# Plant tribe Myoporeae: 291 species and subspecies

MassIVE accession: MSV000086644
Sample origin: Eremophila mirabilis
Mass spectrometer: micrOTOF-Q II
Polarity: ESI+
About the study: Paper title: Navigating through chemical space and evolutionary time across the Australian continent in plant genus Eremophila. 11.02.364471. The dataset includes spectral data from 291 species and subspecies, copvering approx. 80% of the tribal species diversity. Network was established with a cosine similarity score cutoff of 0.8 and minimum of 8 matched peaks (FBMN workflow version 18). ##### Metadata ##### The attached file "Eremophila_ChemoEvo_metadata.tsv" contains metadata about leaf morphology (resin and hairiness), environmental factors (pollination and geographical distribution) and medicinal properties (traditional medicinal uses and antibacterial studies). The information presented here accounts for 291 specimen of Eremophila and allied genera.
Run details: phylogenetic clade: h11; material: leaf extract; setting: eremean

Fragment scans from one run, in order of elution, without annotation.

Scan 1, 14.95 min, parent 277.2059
- LARGE: 93.070	79.054	107.085	81.070	91.055	67.054	121.104	95.087	119.088	135.116

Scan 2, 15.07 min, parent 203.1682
- LARGE: 105.070	91.054	147.118	81.070	95.086	119.087	121.100	79.054	109.100	67.053

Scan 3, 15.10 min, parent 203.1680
- LARGE: 105.071	91.054	147.117	95.086	119.087	81.070	93.071	107.084	109.103	133.102

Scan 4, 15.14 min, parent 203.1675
- LARGE: 105.071	91.053	81.070	119.085	107.086	147.118	95.085	67.055	109.103	93.071

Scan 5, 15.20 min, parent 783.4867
- LARGE: 287.236	271.244	375.252	305.249	269.230	765.494	443.237	376.259	272.245	288.251

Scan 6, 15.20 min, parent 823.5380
- LARGE: 291.268	273.258	395.281	393.260	289.250	377.268	787.532	292.270	271.239	396.283

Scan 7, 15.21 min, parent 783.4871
- LARGE: 287.237	375.252	271.241	269.227	305.244	288.239	765.486	376.258	461.247	443.246

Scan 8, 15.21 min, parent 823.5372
- LARGE: 291.268	395.280	273.257	787.532	377.264	289.254	271.241	375.247	292.271	393.256

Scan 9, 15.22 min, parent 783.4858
- LARGE: 287.236	375.250	269.224	305.250	271.240	376.255	443.245	288.248	765.482	766.491

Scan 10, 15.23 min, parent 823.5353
- LARGE: 291.269	395.277	273.259	393.263	289.255	375.251	787.532	292.286	377.268	394.261

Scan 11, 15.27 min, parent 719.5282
- LARGE: 291.268	375.254	273.256	292.272	393.263	289.250	357.243	149.132	109.101	163.145

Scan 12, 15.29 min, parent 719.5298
- LARGE: 291.271	273.259	393.262	375.262	289.251	292.267	357.244	271.243	95.086	149.135
